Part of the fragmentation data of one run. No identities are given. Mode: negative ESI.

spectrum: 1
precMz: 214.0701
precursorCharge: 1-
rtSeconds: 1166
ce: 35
mass_to_charge: [64.969,65.957,66.965,92.049,138.038,142.996,146.096,148.112,158.007,214.070]
RelativeIntensity: [0.028,0.103,0.216,0.060,0.047,0.085,0.086,0.135,0.043,1.000]

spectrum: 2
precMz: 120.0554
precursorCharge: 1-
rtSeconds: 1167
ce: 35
mass_to_charge: [57.972,59.910,61.987,65.013,69.912,79.029,93.008,94.992,105.032,120.056]
RelativeIntensity: [0.010,0.010,0.011,0.052,0.010,0.042,0.024,0.048,0.014,1.000]

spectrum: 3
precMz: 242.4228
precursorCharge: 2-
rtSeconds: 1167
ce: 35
mass_to_charge: [74.993,76.990,207.948,215.943,216.926,216.942,228.933,229.433,229.932,242.423]
RelativeIntensity: [1.000,0.213,0.313,0.249,0.271,0.221,0.836,0.644,0.339,0.728]

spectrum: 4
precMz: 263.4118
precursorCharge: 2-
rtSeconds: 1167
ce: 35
mass_to_charge: [74.993,224.942,236.921,237.932,249.911,250.412,250.909,250.923,258.928,259.428]
RelativeIntensity: [0.461,0.696,0.550,0.491,1.000,0.667,0.478,0.456,0.645,0.385]

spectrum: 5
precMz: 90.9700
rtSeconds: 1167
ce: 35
mass_to_charge: [50.002,64.018,64.083,74.990,90.970]
RelativeIntensity: [0.075,0.014,0.008,0.082,1.000]

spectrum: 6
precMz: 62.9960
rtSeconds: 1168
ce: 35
mass_to_charge: [62.996]
RelativeIntensity: [1.000]

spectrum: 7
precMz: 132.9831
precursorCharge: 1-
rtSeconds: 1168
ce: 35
mass_to_charge: [65.013,67.029,74.993,91.029,92.024,93.000,106.040,132.983]
RelativeIntensity: [0.025,0.007,0.092,0.024,0.005,0.030,0.020,1.000]

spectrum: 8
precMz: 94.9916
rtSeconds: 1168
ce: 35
mass_to_charge: [68.013,76.969,78.918,94.992]
RelativeIntensity: [0.014,1.000,0.013,0.436]

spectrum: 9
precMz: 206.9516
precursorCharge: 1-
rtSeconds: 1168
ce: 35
mass_to_charge: [74.993,132.983,206.952]
RelativeIntensity: [0.011,0.066,1.000]

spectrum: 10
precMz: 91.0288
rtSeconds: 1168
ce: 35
mass_to_charge: [50.002,59.966,64.018,74.990,91.029]
RelativeIntensity: [0.242,0.033,0.039,0.431,1.000]

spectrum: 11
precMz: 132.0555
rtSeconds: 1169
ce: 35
mass_to_charge: [58.029,64.018,65.013,67.029,74.993,81.045,90.017,91.029,105.045,132.056]
RelativeIntensity: [0.029,0.068,0.141,0.628,0.112,0.160,0.051,1.000,0.264,0.890]

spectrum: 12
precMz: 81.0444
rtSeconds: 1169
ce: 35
mass_to_charge: [64.018,65.013,69.093,78.958,81.045]
RelativeIntensity: [0.040,0.176,0.009,0.011,1.000]

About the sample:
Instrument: Q Exactive
Run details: method: HILIC negative mode DDA; material: marine particulate matter on filter; treatment: unamended control (no labelled homarine); setting: Puget Sound seawater, 8 m depth, summer; time: 0 hours; latitude and longitude as deposited: 48.15 N, 123.01 W
Study: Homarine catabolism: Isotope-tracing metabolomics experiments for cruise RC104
